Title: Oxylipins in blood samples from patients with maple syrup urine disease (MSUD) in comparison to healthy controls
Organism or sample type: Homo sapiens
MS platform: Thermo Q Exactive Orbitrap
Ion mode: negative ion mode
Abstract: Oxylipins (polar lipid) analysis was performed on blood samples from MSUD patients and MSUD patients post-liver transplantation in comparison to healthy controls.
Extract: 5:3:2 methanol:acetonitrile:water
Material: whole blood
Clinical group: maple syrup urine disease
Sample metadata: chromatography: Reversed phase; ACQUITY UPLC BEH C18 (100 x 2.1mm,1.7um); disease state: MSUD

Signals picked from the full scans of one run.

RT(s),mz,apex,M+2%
181,528.264,6.1e5,-
183,624.339,5.3e6,9
183,311.666,3.7e6,-
183,646.322,8.7e5,8
185,170.073,1.9e7,1
185,169.065,1.5e7,1
185,185.096,5.8e6,-
185,297.074,4.6e6,2
185,229.087,4.6e6,-
185,158.036,2.9e6,-
185,158.975,2.4e6,-
185,359.045,1.4e6,-
185,481.163,6.5e5,-
185,343.067,6.3e5,14
185,365.062,5.9e5,-
189,158.975,1.9e6,-
194,158.975,2.1e6,10
194,329.234,8.5e5,-
195,174.955,5.4e6,-
195,116.927,5.1e6,-
195,189.007,1.2e6,-
197,162.892,7.1e5,-
198,158.975,2.0e6,-
199,369.174,6.1e5,4
201,353.234,9.2e5,-
203,239.059,7.8e6,10
203,223.028,4.8e6,9
203,158.975,2.0e6,-
203,240.058,1.0e6,6
203,224.027,6.6e5,7
203,185.118,6.4e5,-
206,255.631,1.3e6,-
206,512.269,1.1e6,-
206,243.160,5.9e5,-
207,267.114,8.8e5,-
208,116.927,5.0e6,-
210,191.107,8.9e5,-
212,267.114,6.6e5,-
213,459.203,5.4e5,6
217,447.135,1.6e6,3
221,448.307,2.5e6,5
222,567.318,6.0e5,8
223,351.218,1.3e6,-
223,459.203,7.5e6,5
223,158.975,2.3e6,-
223,449.174,7.3e5,33
223,293.176,3.0e6,2
224,211.134,1.4e6,-
225,335.223,7.1e5,-
225,368.977,5.6e5,-
226,313.239,5.7e5,-
228,448.307,1.0e6,6
229,158.975,2.6e6,-
229,153.039,6.4e5,-
229,481.281,6.4e5,-
229,465.305,6.1e5,3
230,459.203,5.9e6,5
230,194.082,1.3e6,-
231,267.124,5.8e6,2
232,387.287,7.0e5,-
233,431.184,7.1e6,3
234,311.223,5.5e6,2
237,507.224,6.6e6,6
237,529.206,9.2e5,6
240,157.122,2.2e6,-
241,313.079,1.1e6,-
241,335.223,1.0e6,2
243,158.975,2.4e6,-
243,112.984,1.8e6,-
243,115.919,1.2e6,-
245,350.211,9.1e5,-
246,233.155,6.0e5,-
247,295.228,3.0e6,2
247,478.294,6.3e5,-
247,269.212,5.9e5,-
248,468.333,2.0e6,5
248,279.233,1.5e6,2
248,536.321,5.9e5,5
248,277.145,7.2e5,-
249,116.927,3.7e6,-
249,248.080,8.7e5,-
250,174.955,2.0e6,-
250,112.984,1.7e6,-
250,534.985,5.8e5,-
251,271.228,7.0e5,-
252,376.226,3.4e6,2
253,507.224,6.6e5,6
253,315.254,5.4e5,-
256,171.138,6.1e5,-
257,444.333,2.8e6,5
257,295.228,6.1e6,2
257,255.233,2.2e6,1
257,512.320,9.0e5,5
258,293.212,1.7e6,2
259,317.212,5.6e5,-
260,265.148,1.1e7,4
260,158.975,2.4e6,-
261,319.228,2.1e6,3
261,470.349,3.8e6,4
261,281.249,2.8e6,2
261,538.336,1.0e6,6
262,297.153,3.2e6,5
262,293.212,1.7e6,-
262,512.299,1.5e6,5
262,498.263,1.3e6,5
262,165.040,6.3e5,8
264,449.255,1.4e6,5
264,297.244,5.2e6,2
265,112.984,1.4e6,-
267,112.984,1.4e6,-
267,424.247,6.4e5,-
267,319.228,2.0e6,3
269,538.315,2.0e6,5
270,588.331,1.9e6,6
270,115.919,1.1e6,-
271,612.331,1.6e6,7
272,564.331,7.4e6,6
272,632.318,6.8e5,6
272,309.174,1.9e6,-
273,450.263,1.2e6,4
274,297.243,8.1e6,2
274,446.229,2.4e6,3
274,757.490,9.6e5,12
274,378.241,3.1e7,3
274,500.278,1.4e7,5
274,100.932,5.8e5,-
275,588.331,9.9e6,7
275,116.927,3.7e6,-
275,295.228,1.6e6,-
275,656.318,7.0e5,7
275,524.278,7.2e6,6
276,544.268,2.2e6,6
276,476.278,2.1e6,4
277,311.169,8.6e6,4
277,564.331,3.0e7,6
277,632.318,2.1e6,7
277,554.302,1.1e6,28
277,504.309,1.1e6,4
278,353.200,1.1e6,4
278,526.315,6.6e5,-
279,311.202,1.7e6,3
279,319.228,8.8e5,-
279,500.278,3.8e7,5
279,568.266,2.9e6,5
279,526.294,1.7e6,-
280,397.227,5.5e5,-
280,614.346,5.5e5,8
281,158.974,2.7e6,-
281,544.268,9.0e6,5
281,472.364,1.4e6,5
281,283.264,9.0e5,-
282,476.278,1.1e7,5
282,590.347,5.5e5,6
282,619.289,2.2e6,7
283,380.257,1.4e7,3
283,448.245,1.2e6,-
284,526.294,7.0e6,6
284,595.289,8.3e5,6
284,520.268,5.6e5,-
284,594.282,5.4e5,-
285,694.394,7.8e5,11
286,540.331,1.9e7,5
286,608.319,1.4e6,-
286,530.302,7.7e5,31
286,480.309,6.8e5,4
287,570.284,5.9e5,6
288,590.347,2.2e6,7
289,608.357,1.2e6,7
289,450.263,7.2e5,-
290,199.170,1.3e6,-
290,606.342,7.3e5,-
290,592.326,6.1e5,-
291,365.270,1.0e6,3
291,624.352,6.1e5,-
291,452.278,5.9e6,4
291,502.294,1.5e6,4
292,325.184,6.8e6,5
292,566.346,2.7e6,7
293,480.309,2.6e6,4
293,530.302,1.7e6,-
293,526.294,1.0e6,6
294,540.331,5.6e7,5
294,293.179,2.3e6,5
294,608.318,2.1e6,5
294,566.310,9.6e5,-
294,632.357,6.1e5,-
295,638.368,1.6e6,7
295,457.236,6.6e5,-
296,536.300,7.9e5,-
296,112.984,1.1e6,-
297,225.186,6.9e5,-
298,478.294,4.6e6,4
298,528.310,2.5e6,5
298,452.278,3.2e7,4
298,550.315,2.5e6,-
298,520.266,1.5e6,-
298,433.236,7.4e5,-
298,594.342,6.4e5,-
299,566.346,1.4e7,6
299,634.334,6.9e5,-
300,522.284,6.4e5,-
300,666.399,6.4e5,-
301,680.378,6.8e5,-
301,496.268,1.1e6,5
301,664.420,8.2e5,7
301,492.220,6.4e5,-
303,571.289,1.9e6,6
303,618.378,5.9e5,-
303,528.310,7.8e6,6
304,478.294,2.5e7,5
304,576.331,1.5e6,-
304,546.281,1.4e6,4
305,680.415,1.1e6,8
306,578.347,1.8e6,7
306,592.326,1.7e6,-
306,524.336,1.3e6,-
306,681.297,7.9e6,9
306,116.927,2.9e6,-
306,592.362,6.1e5,-
307,572.299,6.0e5,7
307,522.284,2.7e6,5
308,602.347,7.8e5,-
308,526.352,3.5e6,5
309,358.242,1.8e6,4
309,597.305,6.5e5,8
310,339.200,4.0e6,4
310,534.320,1.4e6,6
310,554.346,1.2e6,6
310,618.342,7.7e5,-
311,694.431,2.1e6,10
312,436.283,1.5e7,3
312,504.271,7.5e5,-
313,552.367,2.1e6,6
313,620.357,9.8e5,-
313,628.362,6.1e5,-
314,438.300,2.4e6,4
315,301.217,4.2e6,2
315,560.336,8.3e5,-
315,466.294,6.4e5,-
315,722.426,5.6e5,8
315,115.919,1.3e6,-
317,462.299,6.8e6,2
317,409.236,2.0e6,3
317,576.331,1.2e6,-
317,752.399,8.8e5,8
317,562.352,2.2e6,6
317,606.378,1.1e6,6
318,277.217,3.9e6,2
318,464.315,9.1e5,5
319,568.362,5.9e6,6
320,636.389,7.0e5,8
320,602.347,5.6e5,-
322,478.294,5.9e5,-
322,435.252,7.4e5,-
323,271.228,3.0e6,1
323,696.373,1.1e6,7
324,694.358,1.5e6,-
324,666.399,1.3e6,-
324,604.362,1.1e6,-
324,746.389,8.2e5,-
324,642.378,6.0e5,-
324,480.310,2.5e6,4
324,594.341,8.0e5,5
325,227.201,5.4e6,1
325,269.212,1.0e6,-
326,568.362,2.9e7,6
326,678.362,3.9e6,8
326,508.340,1.0e6,5
326,636.350,1.0e6,5
326,558.333,8.7e5,-
326,664.347,1.2e6,-
327,706.394,1.8e6,-
327,753.383,1.0e6,-
328,342.247,6.3e5,4
328,327.233,1.1e7,3
328,524.299,5.5e6,5
328,704.378,9.3e5,-
328,450.299,6.4e5,-
329,297.243,1.3e6,-
329,638.331,3.8e6,8
330,578.346,1.4e6,7
330,624.316,9.9e5,-
330,710.389,7.0e5,12
330,253.217,1.3e7,1
330,115.919,1.1e6,-
330,361.260,7.0e5,7
330,480.310,1.4e7,5
330,599.320,5.8e5,6
331,713.352,6.8e5,9
332,666.363,1.1e6,-
334,371.220,5.4e5,-
334,303.233,9.1e7,2
334,411.275,1.5e6,-
334,412.287,1.0e6,-
334,608.321,3.1e6,6
334,626.331,6.3e5,7
335,668.378,8.0e5,6
335,395.257,5.6e5,-
335,524.299,4.8e7,5
335,622.336,1.5e7,7
335,537.416,2.6e6,-
335,682.394,2.4e6,8
335,640.347,2.1e6,6
335,718.394,9.4e5,11
335,648.352,8.5e5,-
335,620.357,8.4e5,-
335,539.432,9.9e5,9
335,241.217,6.5e5,-
337,697.357,1.9e6,10
337,674.368,7.2e5,-
337,650.331,7.9e5,-
337,467.374,7.8e5,7
337,279.233,6.3e7,2
337,329.249,3.4e6,3
337,599.320,3.2e6,6
337,387.275,2.4e6,4
337,325.238,6.3e5,-
338,664.347,4.6e6,-
338,115.919,8.2e5,-
339,562.351,1.1e6,6
339,722.462,5.8e5,11
339,554.383,5.6e5,6
340,650.368,2.3e6,8
340,241.217,1.5e6,-
341,464.314,4.6e6,3
341,386.274,1.1e6,-
341,539.432,7.0e5,7
342,267.233,7.1e5,-
343,305.249,2.8e6,2
343,329.249,1.6e6,3
343,445.332,1.0e6,-
343,692.378,6.8e5,-
343,590.383,5.8e5,-
345,593.479,6.8e5,9
346,331.264,1.3e6,3
346,255.233,8.2e6,1
346,363.275,5.9e5,3
347,281.248,9.9e6,2
348,595.494,5.7e5,9
352,283.264,2.7e6,2
375,671.466,7.4e5,10
378,673.482,5.7e5,9
